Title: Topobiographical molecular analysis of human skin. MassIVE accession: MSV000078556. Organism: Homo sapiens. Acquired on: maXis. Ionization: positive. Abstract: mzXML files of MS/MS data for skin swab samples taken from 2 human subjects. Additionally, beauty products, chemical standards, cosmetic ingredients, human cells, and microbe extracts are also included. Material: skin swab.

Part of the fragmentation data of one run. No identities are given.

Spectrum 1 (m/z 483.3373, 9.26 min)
112.0848 : 0.071 | 113.1318 : 0.076 | 141.1123 : 0.144 | 165.0869 : 0.074 | 172.1238 : 0.076 | 175.0127 : 1.000 | 176.0188 : 0.168 | 177.0175 : 0.121 | 186.1172 : 0.085 | 193.0247 : 0.112
329.1859 : 0.085 | 343.1782 : 0.074 | 435.3703 : 0.153 | 469.3433 : 0.103

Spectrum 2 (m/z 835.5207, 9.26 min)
117.0883 : 0.412 | 129.0550 : 0.405 | 175.1317 : 0.412 | 233.1729 : 0.480 | 270.7057 : 0.365 | 365.1347 : 0.676 | 495.2903 : 1.000 | 563.3531 : 0.547 | 583.2827 : 0.473 | 709.4119 : 0.764
831.5989 : 0.629 | 832.5949 : 0.473 | 833.5436 : 0.494 | 833.6121 : 0.419

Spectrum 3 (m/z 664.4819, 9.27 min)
115.0734 : 0.235 | 115.1095 : 0.271 | 117.0901 : 0.241 | 173.1513 : 0.824 | 175.1322 : 0.247 | 231.1929 : 0.424 | 365.1353 : 0.394 | 655.9974 : 0.688 | 656.4961 : 1.000 | 656.9888 : 0.318
657.4882 : 0.229 | 658.9772 : 0.506 | 661.5168 : 0.282 | 662.9431 : 0.288

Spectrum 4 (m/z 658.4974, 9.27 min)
115.1105 : 0.827 | 141.1101 : 1.000 | 173.1521 : 0.680 | 175.1305 : 0.480 | 231.1902 : 0.574 | 232.1987 : 0.480 | 233.1747 : 0.587 | 309.2768 : 0.973 | 341.2671 : 0.907 | 365.1292 : 0.773
371.2375 : 0.640 | 411.3575 : 0.600 | 487.3293 : 0.440 | 656.5076 : 0.547

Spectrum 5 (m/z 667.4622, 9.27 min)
115.1113 : 0.098 | 173.1525 : 0.190 | 175.1329 : 0.059 | 231.1953 : 0.064 | 269.7195 : 0.053 | 311.2168 : 0.056 | 330.2351 : 0.063 | 655.9946 : 0.083 | 656.4988 : 0.178 | 656.9971 : 0.082
658.9737 : 0.082 | 664.5090 : 1.000 | 665.0103 : 0.928 | 665.5112 : 0.511

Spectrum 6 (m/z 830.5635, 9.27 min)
101.0589 : 0.374 | 111.0456 : 0.336 | 129.0554 : 0.458 | 255.1928 : 0.321 | 341.2648 : 1.000 | 365.1283 : 0.664 | 541.3716 : 0.733 | 669.4142 : 0.321 | 709.4051 : 0.389 | 813.5688 : 0.748
814.5632 : 0.336 | 827.4948 : 0.351 | 828.4865 : 0.305 | 828.5624 : 0.305

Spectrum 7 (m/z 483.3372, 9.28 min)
139.0329 : 0.077 | 140.9005 : 0.077 | 141.1096 : 0.131 | 141.1638 : 0.087 | 156.9999 : 0.067 | 174.8236 : 0.087 | 175.0137 : 1.000 | 176.0158 : 0.192 | 183.1295 : 0.070 | 194.0246 : 0.070
233.9135 : 0.070 | 315.1671 : 0.093 | 345.1995 : 0.077 | 357.2725 : 0.103

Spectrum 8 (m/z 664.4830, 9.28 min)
115.1100 : 0.650 | 117.0894 : 0.540 | 173.1517 : 0.549 | 175.1278 : 0.287 | 231.1939 : 0.460 | 233.1737 : 0.323 | 298.7355 : 0.259 | 327.7587 : 0.210 | 365.1324 : 0.290 | 655.9947 : 1.000
656.4976 : 0.558 | 656.9971 : 0.296 | 658.9789 : 0.412 | 661.4642 : 0.217

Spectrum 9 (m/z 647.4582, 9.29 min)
172.0926 : 0.094 | 214.1515 : 0.098 | 233.1775 : 0.181 | 272.1924 : 0.130 | 283.2472 : 0.106 | 290.1660 : 0.094 | 297.2702 : 0.098 | 335.8772 : 0.098 | 337.1020 : 1.000 | 338.1013 : 0.126
343.2336 : 0.102 | 355.2826 : 0.102 | 611.4445 : 0.114 | 639.1292 : 0.102

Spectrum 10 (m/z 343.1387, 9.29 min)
105.0326 : 0.755 | 106.0350 : 0.162 | 137.1336 : 0.073 | 163.0192 : 0.067 | 163.0737 : 1.000 | 164.0778 : 0.149 | 175.0116 : 0.060 | 182.0818 : 0.092 | 185.1368 : 0.060 | 301.1528 : 0.070
311.1819 : 0.070 | 327.0833 : 0.159 | 327.1965 : 0.063 | 341.2659 : 0.225

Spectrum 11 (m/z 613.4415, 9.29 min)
101.0579 : 0.094 | 129.0508 : 0.158 | 177.0880 : 0.121 | 215.1237 : 0.090 | 255.1962 : 0.131 | 273.1724 : 0.090 | 309.2752 : 0.104 | 341.2675 : 1.000 | 342.2719 : 0.200 | 377.1903 : 0.088
401.2197 : 0.081 | 402.2011 : 0.075 | 487.3188 : 0.094 | 577.3101 : 0.069

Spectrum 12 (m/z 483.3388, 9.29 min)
98.0691 : 0.073 | 112.0888 : 0.054 | 141.1124 : 0.151 | 175.0130 : 1.000 | 193.0268 : 0.083 | 256.2840 : 0.056 | 283.1645 : 0.056 | 343.1990 : 0.056 | 352.9555 : 0.056 | 435.3658 : 0.083
436.3537 : 0.065 | 445.8069 : 0.056 | 465.3800 : 0.097 | 481.3731 : 0.059

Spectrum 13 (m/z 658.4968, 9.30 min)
117.0902 : 0.510 | 173.1508 : 0.856 | 174.1529 : 0.606 | 185.1304 : 0.433 | 231.1940 : 1.000 | 233.1722 : 0.798 | 251.1821 : 0.818 | 283.2661 : 0.414 | 291.2184 : 0.616 | 309.2774 : 0.702
341.2657 : 0.597 | 613.4684 : 0.616 | 614.4683 : 0.433 | 656.5107 : 0.539

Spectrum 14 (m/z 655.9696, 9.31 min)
115.1089 : 0.484 | 117.0882 : 0.359 | 173.1520 : 1.000 | 175.1313 : 0.812 | 231.1934 : 0.445 | 309.2781 : 0.422 | 337.1025 : 0.640 | 338.1015 : 0.461 | 365.1305 : 0.625 | 388.2845 : 0.351
601.4296 : 0.351 | 652.4240 : 0.711 | 652.5125 : 0.383 | 653.4288 : 0.422

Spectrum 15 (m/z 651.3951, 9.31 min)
107.9661 : 0.093 | 115.1089 : 0.093 | 165.1303 : 0.056 | 173.1490 : 0.065 | 233.1702 : 0.075 | 279.1573 : 0.060 | 283.2614 : 0.058 | 337.1022 : 1.000 | 338.1035 : 0.331 | 339.1071 : 0.065
361.2332 : 0.103 | 647.4858 : 0.171 | 648.4814 : 0.234 | 649.4685 : 0.111

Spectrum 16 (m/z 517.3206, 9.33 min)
105.0312 : 0.147 | 123.0455 : 0.097 | 144.9768 : 0.097 | 175.0102 : 0.093 | 176.0138 : 0.159 | 177.0893 : 1.000 | 178.0913 : 0.140 | 233.0356 : 0.093 | 251.0435 : 0.504 | 363.1750 : 0.101
365.1277 : 0.147 | 377.1859 : 0.992 | 378.1889 : 0.353 | 515.3682 : 0.120

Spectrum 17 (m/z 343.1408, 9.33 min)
105.0319 : 0.408 | 106.0534 : 0.079 | 107.9661 : 0.073 | 117.0167 : 0.070 | 159.0256 : 0.064 | 159.1158 : 0.064 | 163.0736 : 1.000 | 164.0750 : 0.116 | 281.1807 : 0.082 | 301.1596 : 0.064
307.2278 : 0.064 | 309.1894 : 0.064 | 327.0814 : 0.064 | 341.2689 : 0.101

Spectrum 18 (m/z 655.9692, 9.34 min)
115.1095 : 0.754 | 141.1106 : 0.484 | 173.1517 : 1.000 | 174.1524 : 0.452 | 231.1918 : 0.579 | 233.1713 : 0.595 | 269.7180 : 0.738 | 289.2322 : 0.532 | 327.7564 : 0.619 | 330.2353 : 0.460
338.1046 : 0.746 | 356.7840 : 0.540 | 411.3615 : 0.468 | 654.4465 : 0.468

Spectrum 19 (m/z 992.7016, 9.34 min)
113.0946 : 0.393 | 121.1003 : 0.364 | 149.0963 : 0.364 | 151.1080 : 0.308 | 157.1234 : 0.346 | 186.1336 : 0.495 | 277.2113 : 0.626 | 295.2218 : 0.636 | 335.2181 : 0.308 | 351.2508 : 0.430
534.3759 : 0.364 | 627.4582 : 0.467 | 645.4672 : 0.439 | 685.4673 : 1.000

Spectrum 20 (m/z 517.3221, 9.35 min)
105.0317 : 0.392 | 111.0389 : 0.083 | 115.1084 : 0.077 | 175.0164 : 0.080 | 177.0894 : 0.739 | 178.0914 : 0.104 | 215.0239 : 0.178 | 251.0434 : 0.386 | 252.0447 : 0.113 | 253.0479 : 0.077
377.1860 : 1.000 | 378.1914 : 0.223 | 469.0044 : 0.080 | 514.2656 : 0.098

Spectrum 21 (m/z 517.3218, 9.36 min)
105.0323 : 0.398 | 106.0378 : 0.105 | 176.0192 : 0.083 | 177.0902 : 0.852 | 178.0930 : 0.203 | 233.0338 : 0.091 | 246.1816 : 0.083 | 251.0451 : 0.431 | 252.0459 : 0.145 | 255.2634 : 0.087
377.1858 : 1.000 | 378.1915 : 0.279 | 379.2102 : 0.105 | 476.2310 : 0.203

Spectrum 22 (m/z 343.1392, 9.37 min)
105.0321 : 0.868 | 107.0364 : 0.052 | 107.9641 : 0.052 | 157.1010 : 0.055 | 163.0725 : 1.000 | 164.0759 : 0.162 | 167.1035 : 0.058 | 173.9310 : 0.082 | 233.1571 : 0.052 | 275.1954 : 0.135
285.2762 : 0.063 | 291.1931 : 0.099 | 340.3776 : 0.058 | 341.2668 : 0.181

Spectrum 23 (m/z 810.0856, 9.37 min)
117.0864 : 0.759 | 173.1519 : 0.931 | 255.1554 : 0.460 | 283.2627 : 1.000 | 284.2652 : 0.471 | 323.1076 : 0.529 | 327.2501 : 0.437 | 341.2579 : 0.989 | 362.1594 : 0.517 | 365.1325 : 0.724
377.1977 : 0.667 | 415.2314 : 0.598 | 541.3748 : 0.506 | 801.0958 : 0.437

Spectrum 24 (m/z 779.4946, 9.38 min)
157.1174 : 0.348 | 175.1293 : 0.717 | 177.0883 : 0.630 | 186.1237 : 0.489 | 233.1713 : 0.706 | 298.2067 : 0.315 | 339.3224 : 0.435 | 362.9231 : 0.315 | 390.4698 : 0.326 | 524.8425 : 0.348
627.8005 : 0.315 | 705.5379 : 0.315 | 776.5687 : 0.380 | 777.4656 : 1.000

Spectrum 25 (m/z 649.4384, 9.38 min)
141.0917 : 0.078 | 173.1528 : 0.067 | 224.1684 : 0.069 | 231.1940 : 0.062 | 244.1643 : 0.062 | 258.1749 : 0.062 | 270.7086 : 0.101 | 337.1013 : 1.000 | 338.1029 : 0.226 | 338.1438 : 0.074
611.5217 : 0.097 | 612.5162 : 0.120 | 647.4868 : 0.067 | 647.5420 : 0.076

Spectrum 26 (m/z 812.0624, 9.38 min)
101.0586 : 0.097 | 115.1096 : 0.213 | 117.0891 : 0.189 | 129.0540 : 0.151 | 173.1518 : 0.133 | 283.2596 : 0.121 | 323.1076 : 0.149 | 341.2663 : 0.191 | 365.1333 : 0.141 | 377.1974 : 0.167
808.6729 : 0.175 | 809.6118 : 1.000 | 810.1172 : 0.901 | 810.2153 : 0.095

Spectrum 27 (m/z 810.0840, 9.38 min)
115.1093 : 0.368 | 117.0909 : 0.528 | 173.1516 : 0.485 | 175.1296 : 0.411 | 231.1970 : 0.325 | 255.2316 : 0.233 | 283.2607 : 1.000 | 284.2649 : 0.393 | 341.2686 : 0.381 | 365.1328 : 0.755
366.1395 : 0.350 | 371.2460 : 0.233 | 387.2697 : 0.227 | 806.6684 : 0.362

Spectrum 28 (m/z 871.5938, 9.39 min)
115.0700 : 0.206 | 117.0889 : 0.340 | 157.1024 : 0.206 | 157.1259 : 0.187 | 175.1320 : 0.259 | 233.1730 : 0.445 | 291.2162 : 0.244 | 365.1321 : 0.177 | 371.2384 : 0.163 | 545.3578 : 0.172
860.6093 : 0.211 | 868.6423 : 0.996 | 869.1465 : 1.000 | 869.6472 : 0.938

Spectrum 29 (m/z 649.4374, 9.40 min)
117.0866 : 0.041 | 134.1075 : 0.041 | 159.1410 : 0.055 | 186.1228 : 0.042 | 214.1532 : 0.045 | 232.1806 : 0.041 | 252.1701 : 0.042 | 269.7261 : 0.047 | 323.3047 : 0.042 | 337.1020 : 1.000
338.1076 : 0.266 | 385.8010 : 0.042 | 463.2783 : 0.044 | 647.4543 : 0.078

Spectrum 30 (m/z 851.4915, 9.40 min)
95.0508 : 0.415 | 159.1335 : 0.415 | 173.1506 : 0.415 | 186.1282 : 0.477 | 219.1513 : 0.400 | 233.1731 : 0.569 | 335.1817 : 0.600 | 337.1030 : 0.508 | 365.1293 : 0.600 | 381.7349 : 0.415
434.2342 : 0.400 | 561.8328 : 0.400 | 575.3629 : 0.446 | 849.5642 : 1.000

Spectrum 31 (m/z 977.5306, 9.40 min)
183.1015 : 0.345 | 255.1586 : 0.290 | 401.2749 : 0.296 | 527.2277 : 0.607 | 599.2802 : 1.000 | 600.2861 : 0.235 | 617.2968 : 0.793 | 618.2930 : 0.393 | 697.2559 : 0.455 | 837.4114 : 0.600
957.5960 : 0.228 | 973.7426 : 0.414 | 974.2416 : 0.269 | 974.7348 : 0.386

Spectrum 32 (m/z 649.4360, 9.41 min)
117.0874 : 0.041 | 173.1532 : 0.067 | 175.1306 : 0.049 | 255.2285 : 0.037 | 258.1877 : 0.037 | 304.2175 : 0.034 | 307.1583 : 0.041 | 337.1022 : 1.000 | 338.1060 : 0.178 | 339.1099 : 0.046
365.1313 : 0.047 | 645.5172 : 0.041 | 646.5977 : 0.041 | 647.4650 : 0.069

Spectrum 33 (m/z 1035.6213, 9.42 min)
255.1872 : 0.519 | 431.2852 : 0.286 | 438.2580 : 0.312 | 444.3264 : 0.351 | 678.5106 : 0.299 | 695.3996 : 1.000 | 763.4559 : 0.532 | 764.4643 : 0.571 | 909.5261 : 0.740 | 910.5195 : 0.429
922.2274 : 0.299 | 1030.6831 : 0.377 | 1031.7108 : 0.532 | 1033.2570 : 0.286

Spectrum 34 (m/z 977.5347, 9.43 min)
177.0886 : 0.294 | 201.1076 : 0.216 | 461.2271 : 0.157 | 527.2253 : 0.309 | 578.3035 : 0.221 | 599.2816 : 1.000 | 600.2930 : 0.235 | 617.2919 : 0.838 | 837.4127 : 0.260 | 956.5792 : 0.328
973.2321 : 0.304 | 973.7404 : 0.167 | 974.2376 : 0.186 | 974.7319 : 0.172

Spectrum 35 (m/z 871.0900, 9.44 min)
115.0706 : 0.120 | 117.0899 : 0.363 | 173.1504 : 0.120 | 175.1299 : 0.342 | 233.1707 : 0.188 | 291.2109 : 0.129 | 563.3810 : 0.129 | 621.4250 : 0.169 | 737.4973 : 0.203 | 853.5661 : 0.132
867.5870 : 0.145 | 868.1411 : 0.219 | 868.6406 : 1.000 | 869.1465 : 0.843

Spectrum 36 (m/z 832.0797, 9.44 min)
101.0583 : 0.111 | 111.0422 : 0.119 | 129.0521 : 0.409 | 175.1292 : 0.121 | 215.1264 : 0.185 | 233.1758 : 0.236 | 255.1934 : 0.298 | 327.2493 : 0.430 | 328.2547 : 0.130 | 341.2673 : 1.000
342.2706 : 0.255 | 415.2306 : 0.181 | 541.3707 : 0.321 | 542.3776 : 0.185

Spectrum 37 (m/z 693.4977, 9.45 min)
115.1087 : 0.055 | 117.0898 : 0.099 | 173.1508 : 0.115 | 174.1531 : 0.056 | 175.1267 : 0.089 | 255.2232 : 0.071 | 365.1365 : 0.074 | 366.1320 : 0.046 | 381.1064 : 0.050 | 690.5494 : 0.047
691.5105 : 0.086 | 691.5693 : 0.065 | 691.6219 : 0.053 | 693.4900 : 1.000

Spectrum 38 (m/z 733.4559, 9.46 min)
157.1208 : 0.456 | 207.1027 : 0.456 | 233.0789 : 0.970 | 233.1707 : 0.764 | 255.2281 : 1.000 | 270.2180 : 0.426 | 280.0782 : 0.456 | 353.1597 : 0.456 | 385.0435 : 0.426 | 449.2225 : 0.397
505.2606 : 0.397 | 634.7384 : 0.456 | 726.9108 : 0.426 | 730.5336 : 0.647

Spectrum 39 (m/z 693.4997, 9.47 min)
115.1088 : 0.612 | 141.1152 : 0.643 | 173.1505 : 0.571 | 231.1923 : 0.419 | 233.1746 : 0.571 | 309.2741 : 0.490 | 337.1019 : 0.582 | 353.0794 : 0.449 | 365.1339 : 1.000 | 381.1035 : 0.429
685.0105 : 0.867 | 685.0646 : 0.429 | 687.9995 : 0.592 | 691.5059 : 0.806

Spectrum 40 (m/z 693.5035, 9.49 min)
115.1109 : 0.755 | 117.0892 : 0.733 | 173.1519 : 0.609 | 175.1306 : 0.249 | 231.1962 : 0.493 | 255.2266 : 0.307 | 269.7208 : 0.227 | 272.1924 : 0.213 | 347.2765 : 0.222 | 365.1343 : 0.218
685.0156 : 1.000 | 685.5162 : 0.689 | 686.0186 : 0.369 | 686.5192 : 0.262

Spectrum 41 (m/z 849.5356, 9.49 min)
97.1027 : 0.417 | 115.0721 : 0.408 | 173.1583 : 0.311 | 371.1003 : 0.350 | 509.3040 : 0.757 | 709.4069 : 0.437 | 723.4276 : 1.000 | 724.4318 : 0.427 | 817.8362 : 0.272 | 828.5906 : 0.291
845.6269 : 0.291 | 846.6117 : 0.272 | 847.5596 : 0.398 | 847.6313 : 0.311

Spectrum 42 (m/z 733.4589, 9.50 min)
157.1208 : 0.771 | 173.1547 : 0.771 | 187.0769 : 0.527 | 205.0880 : 0.676 | 207.1027 : 0.527 | 221.0780 : 1.000 | 233.0779 : 0.554 | 235.0899 : 0.460 | 279.0876 : 0.487 | 389.2606 : 0.460
652.4848 : 0.460 | 698.4927 : 0.514 | 730.5198 : 0.838 | 731.5224 : 0.933

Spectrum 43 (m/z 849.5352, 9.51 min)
141.1125 : 0.380 | 186.1228 : 0.248 | 283.2613 : 0.327 | 365.1346 : 0.681 | 383.1624 : 0.425 | 389.7592 : 0.266 | 509.3039 : 0.496 | 563.3448 : 0.292 | 577.3651 : 0.460 | 709.4171 : 0.266
723.4269 : 1.000 | 724.4297 : 0.407 | 846.6196 : 0.266 | 847.5822 : 0.301

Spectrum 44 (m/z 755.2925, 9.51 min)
117.0889 : 0.531 | 276.8503 : 0.367 | 279.0877 : 0.367 | 303.1074 : 0.380 | 361.9769 : 0.405 | 365.1324 : 1.000 | 365.8530 : 0.367 | 429.2705 : 0.392 | 539.3594 : 0.468 | 734.3458 : 0.746
735.3330 : 0.531 | 751.5552 : 0.582 | 752.0529 : 0.430 | 752.5546 : 0.987

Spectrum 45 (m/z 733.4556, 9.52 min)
173.1518 : 0.528 | 187.0761 : 0.722 | 205.0869 : 0.639 | 233.0769 : 0.639 | 233.1739 : 0.556 | 251.0441 : 0.722 | 279.0863 : 0.611 | 354.1584 : 0.570 | 387.2394 : 0.681 | 389.2765 : 0.570
421.2166 : 0.556 | 483.2959 : 1.000 | 730.5214 : 0.958 | 731.5339 : 0.889

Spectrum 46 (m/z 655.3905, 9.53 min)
105.0321 : 0.362 | 177.0884 : 0.521 | 178.0921 : 0.261 | 243.1711 : 0.277 | 309.2775 : 0.223 | 311.2898 : 0.346 | 312.2964 : 0.649 | 313.3036 : 0.277 | 337.1025 : 1.000 | 338.1052 : 0.495
365.1398 : 0.303 | 378.1927 : 0.223 | 652.4711 : 0.468 | 653.5192 : 0.255

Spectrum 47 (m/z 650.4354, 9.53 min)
105.0331 : 0.210 | 177.0893 : 1.000 | 178.0907 : 0.231 | 311.2918 : 0.748 | 312.2941 : 0.228 | 313.3029 : 0.058 | 337.1023 : 0.411 | 338.1068 : 0.140 | 377.1917 : 0.198 | 378.2000 : 0.062
511.3955 : 0.133 | 512.4075 : 0.051 | 633.4276 : 0.068 | 634.4323 : 0.050

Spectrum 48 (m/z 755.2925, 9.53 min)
159.1384 : 0.238 | 166.1308 : 0.174 | 175.1355 : 0.198 | 186.1227 : 0.273 | 253.0763 : 0.180 | 261.0748 : 0.192 | 365.1339 : 1.000 | 366.1370 : 0.389 | 470.2623 : 0.227 | 734.3421 : 0.244
752.0493 : 0.314 | 752.5656 : 0.291 | 753.0591 : 0.186 | 753.6207 : 0.192

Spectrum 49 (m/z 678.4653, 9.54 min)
233.1740 : 0.053 | 337.1023 : 0.571 | 338.1044 : 0.098 | 365.1335 : 1.000 | 366.1369 : 0.197

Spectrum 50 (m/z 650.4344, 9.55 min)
105.0309 : 0.062 | 177.0897 : 0.318 | 178.0939 : 0.051 | 311.2910 : 0.414 | 312.2938 : 0.082 | 337.1021 : 1.000 | 338.1033 : 0.153 | 344.2322 : 0.037 | 365.1388 : 0.036 | 371.9203 : 0.036
377.1916 : 0.087 | 511.3957 : 0.081 | 647.4570 : 0.042 | 648.4525 : 0.045

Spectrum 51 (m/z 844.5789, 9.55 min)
101.0585 : 0.408 | 111.0434 : 0.683 | 115.1104 : 0.392 | 129.0505 : 0.517 | 215.1224 : 0.425 | 341.2688 : 0.891 | 365.1321 : 0.283 | 555.3883 : 0.475 | 557.2939 : 0.350 | 577.3697 : 0.458
723.4330 : 0.642 | 827.5847 : 1.000 | 828.5887 : 0.650 | 829.5697 : 0.325

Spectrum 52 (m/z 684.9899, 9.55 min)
115.1100 : 0.384 | 173.1511 : 0.616 | 231.1936 : 0.537 | 269.7178 : 0.610 | 289.2354 : 0.531 | 298.7400 : 0.413 | 338.1013 : 0.542 | 347.2779 : 0.271 | 365.1343 : 0.322 | 366.1356 : 0.362
367.1449 : 0.362 | 681.4312 : 1.000 | 682.4350 : 0.892 | 683.4457 : 0.407

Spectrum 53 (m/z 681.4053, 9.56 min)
173.1527 : 0.050 | 177.0889 : 0.087 | 231.1919 : 0.056 | 233.1734 : 0.031 | 337.1029 : 0.516 | 338.1044 : 0.163 | 365.1336 : 1.000 | 366.1365 : 0.239 | 367.1404 : 0.045

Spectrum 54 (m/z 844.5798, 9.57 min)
111.0424 : 0.278 | 129.0542 : 0.255 | 215.1249 : 0.193 | 341.2649 : 1.000 | 342.2681 : 0.232 | 487.3301 : 0.160 | 509.3091 : 0.186 | 555.3880 : 0.265 | 557.2983 : 0.167 | 683.4324 : 0.150
701.4393 : 0.170 | 723.4229 : 0.274 | 827.5831 : 0.464 | 828.6003 : 0.170

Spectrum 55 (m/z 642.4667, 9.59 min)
161.0577 : 0.353 | 179.0665 : 0.252 | 181.0471 : 0.294 | 207.0629 : 0.339 | 235.0575 : 0.545 | 253.0688 : 0.822 | 309.1320 : 1.000 | 310.1356 : 0.287 | 327.1415 : 0.357 | 383.2042 : 0.990
384.2039 : 0.231 | 439.2658 : 0.448 | 455.3356 : 0.245 | 495.3274 : 0.245

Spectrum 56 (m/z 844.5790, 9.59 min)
111.0424 : 0.545 | 117.0906 : 0.290 | 129.0531 : 0.290 | 197.1104 : 0.324 | 215.1259 : 0.255 | 341.2656 : 1.000 | 342.2727 : 0.359 | 487.3224 : 0.407 | 509.3036 : 0.428 | 555.3833 : 0.497
557.2921 : 0.269 | 577.3636 : 0.331 | 723.4306 : 0.386 | 827.5812 : 0.752

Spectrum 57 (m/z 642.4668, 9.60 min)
135.0772 : 0.234 | 161.0577 : 0.445 | 181.0480 : 0.330 | 213.0734 : 0.408 | 253.0689 : 0.881 | 309.1313 : 1.000 | 310.1342 : 0.205 | 325.1974 : 0.211 | 327.1428 : 0.717 | 383.2034 : 0.976
384.2031 : 0.277 | 439.2686 : 0.498 | 440.2713 : 0.187 | 455.3341 : 0.316

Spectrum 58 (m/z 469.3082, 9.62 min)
175.0155 : 0.750 | 176.0191 : 0.857 | 177.0916 : 1.000 | 241.8398 : 0.678 | 241.9975 : 0.750 | 259.9124 : 0.750 | 366.1324 : 0.643 | 387.3331 : 0.678 | 403.1745 : 0.893 | 425.3886 : 0.964
428.1939 : 0.500 | 451.3270 : 0.821 | 467.3651 : 0.678 | 467.3988 : 0.571

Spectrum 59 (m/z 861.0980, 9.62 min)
117.0920 : 0.488 | 175.1327 : 0.571 | 233.1698 : 0.393 | 298.7321 : 0.393 | 365.1314 : 0.571 | 389.2533 : 0.333 | 429.3026 : 0.381 | 857.1570 : 1.000 | 857.6509 : 0.464 | 858.1454 : 0.500
858.6472 : 0.750 | 859.1679 : 0.429 | 859.2621 : 0.345 | 859.5609 : 0.429

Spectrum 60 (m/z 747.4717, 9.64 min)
105.0681 : 0.407 | 133.1035 : 0.373 | 157.1241 : 0.348 | 175.1322 : 0.475 | 205.0836 : 1.000 | 206.0848 : 0.348 | 251.0884 : 0.500 | 253.1027 : 0.373 | 309.2760 : 0.339 | 348.1407 : 0.339
381.2207 : 0.356 | 744.5376 : 0.924 | 745.5472 : 0.492 | 745.6708 : 0.356

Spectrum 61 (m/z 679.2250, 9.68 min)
337.1029 : 0.565 | 338.1055 : 0.094 | 339.1089 : 0.034 | 365.1340 : 1.000 | 366.1363 : 0.205 | 367.1432 : 0.035

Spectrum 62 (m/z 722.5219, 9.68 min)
117.0898 : 0.291 | 173.1514 : 0.590 | 175.1298 : 0.291 | 177.1094 : 0.402 | 233.1763 : 0.299 | 283.2606 : 1.000 | 284.2626 : 0.342 | 379.1486 : 0.265 | 381.1055 : 0.436 | 714.5421 : 0.282
718.6192 : 0.291 | 719.6589 : 0.273 | 720.5103 : 0.273 | 720.8859 : 0.385

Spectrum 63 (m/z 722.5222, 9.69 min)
115.1105 : 0.494 | 117.0891 : 0.472 | 173.1524 : 0.674 | 208.1298 : 0.405 | 250.1388 : 0.854 | 283.2621 : 1.000 | 337.1103 : 0.595 | 365.1333 : 0.595 | 381.1106 : 0.393 | 599.2723 : 0.416
714.0412 : 0.438 | 716.5154 : 0.618 | 720.4993 : 0.730 | 720.6292 : 0.584

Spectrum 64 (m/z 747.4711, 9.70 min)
159.0802 : 0.275 | 175.1287 : 0.297 | 187.0735 : 0.413 | 205.0823 : 0.587 | 223.0946 : 0.377 | 251.0858 : 0.442 | 255.2315 : 0.304 | 269.0997 : 1.000 | 343.1893 : 0.275 | 403.2076 : 0.427
573.3994 : 0.311 | 743.5256 : 0.304 | 744.5413 : 0.573 | 745.5424 : 0.956

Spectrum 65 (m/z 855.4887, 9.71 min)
173.1532 : 0.470 | 177.0872 : 0.980 | 311.2928 : 0.715 | 312.2989 : 0.451 | 324.2971 : 0.382 | 377.1913 : 0.363 | 378.1991 : 0.510 | 423.1895 : 0.392 | 546.2351 : 0.431 | 599.2841 : 0.696
851.5739 : 0.529 | 852.5697 : 1.000 | 852.7108 : 0.382 | 853.6116 : 0.500

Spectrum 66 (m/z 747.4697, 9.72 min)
159.0784 : 0.399 | 187.0750 : 0.547 | 205.0811 : 0.493 | 217.1229 : 0.352 | 223.1023 : 0.367 | 233.1743 : 0.297 | 251.0841 : 0.414 | 252.0936 : 0.375 | 269.0981 : 0.923 | 403.2005 : 0.383
515.3282 : 0.321 | 627.4486 : 0.328 | 744.5345 : 1.000 | 745.5409 : 0.461

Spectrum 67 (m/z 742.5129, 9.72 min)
187.0719 : 0.243 | 205.0823 : 0.142 | 215.0688 : 0.142 | 223.0937 : 0.180 | 233.0797 : 0.215 | 251.0897 : 0.190 | 269.0994 : 1.000 | 308.1475 : 0.186 | 381.2234 : 0.487 | 438.2872 : 0.197
493.3515 : 0.140 | 550.4091 : 0.128 | 553.3683 : 0.126 | 662.5388 : 0.130

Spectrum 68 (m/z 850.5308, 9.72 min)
105.0320 : 0.495 | 106.0350 : 0.177 | 177.0909 : 0.960 | 239.2301 : 0.202 | 311.2901 : 1.000 | 312.2971 : 0.253 | 377.1944 : 0.333 | 509.3065 : 0.293 | 511.3968 : 0.414 | 577.2968 : 0.308
577.3633 : 0.212 | 578.2943 : 0.222 | 723.4283 : 0.268 | 724.4377 : 0.222

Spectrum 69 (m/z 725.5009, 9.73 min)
115.1089 : 0.096 | 117.0900 : 0.066 | 173.1514 : 0.119 | 231.1927 : 0.071 | 289.2368 : 0.040 | 337.1060 : 0.085 | 381.1115 : 0.050 | 714.0362 : 0.054 | 714.5328 : 0.073 | 722.3212 : 0.085
722.5502 : 0.825 | 723.0525 : 1.000 | 723.3238 : 0.050 | 723.5530 : 0.625

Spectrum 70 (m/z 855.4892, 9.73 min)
109.1032 : 0.448 | 173.1515 : 0.759 | 177.0872 : 1.000 | 183.1054 : 0.466 | 204.1536 : 0.466 | 304.6927 : 0.500 | 312.2942 : 0.931 | 321.9135 : 0.535 | 332.8961 : 0.448 | 365.1321 : 0.569
667.4525 : 0.466 | 734.4964 : 0.535 | 852.5772 : 0.742 | 852.7359 : 0.552

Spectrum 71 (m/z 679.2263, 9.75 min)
337.1017 : 0.517 | 338.1052 : 0.133 | 365.1340 : 1.000 | 366.1367 : 0.280 | 367.1398 : 0.037 | 677.5839 : 0.038

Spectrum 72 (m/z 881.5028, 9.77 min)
173.1534 : 0.648 | 177.0889 : 1.000 | 201.1096 : 0.370 | 231.1923 : 0.426 | 337.3050 : 0.842 | 365.1371 : 0.444 | 377.1962 : 0.731 | 378.1974 : 0.454 | 379.1791 : 0.361 | 545.2379 : 0.491
546.2375 : 0.398 | 599.2741 : 0.370 | 877.5796 : 0.667 | 878.5954 : 0.602

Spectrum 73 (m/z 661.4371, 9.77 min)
181.0735 : 0.345 | 186.1173 : 0.345 | 225.0700 : 1.000 | 233.1779 : 0.500 | 273.0196 : 0.357 | 283.2587 : 0.845 | 310.2841 : 0.452 | 356.2012 : 0.464 | 365.1343 : 0.714 | 436.7482 : 0.369
468.3445 : 0.345 | 658.6240 : 0.428 | 659.5117 : 0.369 | 659.5464 : 0.441

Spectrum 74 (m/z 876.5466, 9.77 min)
105.0317 : 0.193 | 111.0431 : 0.201 | 123.0437 : 0.112 | 123.1146 : 0.097 | 129.0532 : 0.165 | 177.0876 : 1.000 | 178.0946 : 0.178 | 183.0983 : 0.092 | 337.3060 : 0.394 | 338.3090 : 0.112
377.1901 : 0.323 | 537.4094 : 0.150 | 577.3010 : 0.221 | 873.6463 : 0.142

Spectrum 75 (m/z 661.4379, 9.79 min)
123.9380 : 0.554 | 151.0720 : 1.000 | 214.1529 : 0.482 | 225.0729 : 0.639 | 227.0806 : 0.591 | 227.1956 : 0.591 | 232.1925 : 0.458 | 233.1812 : 0.470 | 301.2147 : 0.735 | 365.1345 : 0.868
468.3385 : 0.639 | 658.5059 : 0.855 | 659.4831 : 0.699 | 659.5342 : 0.458

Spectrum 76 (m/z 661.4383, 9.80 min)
121.0992 : 0.291 | 151.0712 : 0.325 | 179.0760 : 0.393 | 225.0759 : 0.453 | 227.1987 : 0.308 | 269.2415 : 0.402 | 283.2631 : 0.444 | 284.2598 : 0.513 | 289.2284 : 0.282 | 365.1346 : 1.000
366.1377 : 0.504 | 468.3368 : 0.291 | 580.4570 : 0.273 | 658.4948 : 0.461

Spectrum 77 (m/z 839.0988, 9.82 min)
115.0720 : 0.290 | 173.1510 : 0.512 | 231.1907 : 0.588 | 291.0695 : 0.260 | 328.1511 : 0.306 | 346.1625 : 1.000 | 347.1707 : 0.397 | 364.1661 : 0.550 | 365.1339 : 0.252 | 381.1053 : 0.344
541.1138 : 0.344 | 835.5446 : 0.252 | 836.3035 : 0.344 | 836.6983 : 0.267

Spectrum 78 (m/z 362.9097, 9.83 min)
105.0320 : 0.375 | 105.0648 : 0.037 | 106.0370 : 0.079 | 108.0425 : 0.035 | 128.1521 : 0.039 | 150.0572 : 0.034 | 154.1174 : 0.032 | 158.9624 : 0.066 | 163.0726 : 1.000 | 163.1055 : 0.040
164.0765 : 0.271 | 165.0816 : 0.047 | 226.9471 : 0.062 | 243.0938 : 0.061

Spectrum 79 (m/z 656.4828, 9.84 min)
151.0718 : 0.231 | 161.0573 : 0.225 | 179.0674 : 0.210 | 207.0636 : 0.219 | 225.0734 : 1.000 | 226.0760 : 0.193 | 243.0847 : 0.496 | 282.1319 : 0.196 | 309.2760 : 0.265 | 355.2096 : 0.689
356.2101 : 0.231 | 467.3351 : 0.914 | 468.3397 : 0.412 | 579.4621 : 0.311

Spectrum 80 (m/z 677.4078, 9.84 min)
133.0831 : 0.034 | 337.1023 : 0.442 | 338.1065 : 0.116 | 365.1328 : 1.000 | 366.1376 : 0.189 | 367.1405 : 0.034

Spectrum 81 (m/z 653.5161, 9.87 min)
133.0652 : 0.108 | 161.0571 : 0.083 | 189.0537 : 0.080 | 207.0625 : 0.076 | 225.0726 : 0.205 | 226.0745 : 0.087 | 243.0842 : 0.277 | 261.1117 : 0.083 | 264.1167 : 0.082 | 337.1008 : 1.000
338.1052 : 0.412 | 355.2078 : 0.250 | 356.2119 : 0.082 | 467.3323 : 0.250

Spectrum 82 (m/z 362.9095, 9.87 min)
105.0325 : 0.198 | 106.0350 : 0.076 | 158.9623 : 0.076 | 163.0725 : 1.000 | 164.0760 : 0.220 | 165.0765 : 0.039 | 226.9512 : 0.106 | 243.0947 : 0.084 | 329.2676 : 0.035 | 347.3194 : 0.039
361.2131 : 0.035

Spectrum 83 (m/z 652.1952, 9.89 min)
133.0819 : 0.043 | 146.0946 : 0.046 | 175.1275 : 0.043 | 215.1493 : 0.047 | 242.9294 : 0.053 | 265.1253 : 0.041 | 275.1559 : 0.044 | 282.1284 : 0.123 | 301.1770 : 0.053 | 337.1028 : 1.000
338.1057 : 0.236 | 339.1060 : 0.069 | 474.0208 : 0.043 | 503.2966 : 0.052

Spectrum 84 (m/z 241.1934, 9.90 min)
105.0324 : 0.857 | 107.9688 : 0.965 | 109.0969 : 0.786 | 114.9505 : 0.821 | 133.9762 : 0.786 | 141.1129 : 0.786 | 156.8892 : 1.000 | 163.0065 : 0.786 | 182.0952 : 0.893 | 194.0772 : 0.965
198.9068 : 0.893 | 225.9101 : 0.786 | 237.8893 : 0.786 | 238.9515 : 0.857

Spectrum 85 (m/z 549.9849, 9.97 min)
115.9578 : 0.204 | 133.9688 : 0.122 | 243.1522 : 0.227 | 314.1733 : 0.110 | 322.6663 : 0.110 | 517.9836 : 0.169 | 526.0013 : 0.212 | 526.9893 : 0.772 | 527.4873 : 0.290 | 527.9880 : 0.200
538.4991 : 1.000 | 539.0023 : 0.361 | 539.4914 : 0.337 | 540.9854 : 0.125

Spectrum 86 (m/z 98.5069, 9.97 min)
90.0069 : 1.000 | 91.0048 : 1.000

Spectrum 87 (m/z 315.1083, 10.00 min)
105.0315 : 0.231 | 106.0369 : 0.035 | 149.0575 : 1.000 | 150.0610 : 0.042 | 177.0892 : 0.204 | 177.9418 : 0.035 | 178.0906 : 0.049 | 215.0097 : 0.036 | 235.8757 : 0.038 | 257.8776 : 0.041
270.0773 : 0.036 | 284.1755 : 0.041 | 297.0356 : 0.036 | 313.1609 : 0.041

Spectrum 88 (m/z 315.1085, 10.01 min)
97.9469 : 0.038 | 105.0320 : 0.297 | 149.0581 : 1.000 | 150.0612 : 0.138 | 151.0627 : 0.075 | 177.0885 : 0.386 | 178.0908 : 0.089 | 185.8758 : 0.041 | 232.9838 : 0.039 | 248.9035 : 0.041
258.9739 : 0.044 | 294.9298 : 0.042 | 306.9802 : 0.044 | 313.1611 : 0.080

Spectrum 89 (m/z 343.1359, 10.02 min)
104.9221 : 0.041 | 105.0315 : 0.543 | 106.0358 : 0.057 | 150.9865 : 0.034 | 161.0981 : 0.030 | 163.0738 : 1.000 | 163.1790 : 0.030 | 164.0763 : 0.244 | 223.8676 : 0.033 | 241.0087 : 0.030
323.1594 : 0.031 | 340.6634 : 0.030

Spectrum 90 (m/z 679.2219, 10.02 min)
221.1377 : 0.039 | 337.1013 : 0.640 | 338.1027 : 0.127 | 365.1326 : 1.000 | 366.1358 : 0.282 | 367.1396 : 0.046 | 388.4371 : 0.031
